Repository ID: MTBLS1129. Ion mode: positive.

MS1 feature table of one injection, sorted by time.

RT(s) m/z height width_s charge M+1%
117 440.967 9.0e3 2 - -
117 441.215 8.0e3 2 - -
117 308.686 7.7e3 2 2 31
117 450.454 5.2e3 2 2 37
117 450.710 3.6e3 2 - -
117 449.735 3.5e3 2 - -
117 392.713 1.2e4 2 2 38
117 381.722 9.1e3 2 2 50
117 401.214 7.4e3 2 - -
117 587.625 6.1e3 2 3 100
117 323.067 5.7e3 2 - -
117 403.702 4.9e3 2 2 50
117 400.698 3.5e3 2 - -
117 480.255 1.0e4 2 - -
117 412.249 3.3e3 3 - -
118 240.102 1.9e4 2 1 18
118 398.176 4.9e3 3 2 38
118 350.219 1.1e4 2 1 19
118 342.164 7.8e3 2 - -
118 295.164 7.4e3 1 2 37
118 347.216 5.5e3 2 - -
118 262.083 5.4e3 2 - -
118 306.543 4.1e3 2 - -
118 346.965 5.3e3 2 - -
119 305.084 2.0e4 2 - -
119 328.695 1.4e4 2 2 44
119 430.206 4.3e3 2 - -
119 265.080 2.2e4 2 - -
119 509.221 1.7e4 2 2 46
119 487.239 1.1e4 2 2 54
119 408.221 8.1e3 2 2 43
119 534.216 7.1e3 2 2 46
119 523.223 7.0e3 2 2 54
119 465.703 4.7e3 2 2 47
119 520.212 4.6e3 2 2 51
119 506.214 4.5e3 2 2 50
119 337.811 3.9e3 2 3 60
119 378.133 3.8e3 2 - -
119 376.172 3.4e3 4 - -
119 498.227 5.7e3 2 2 53
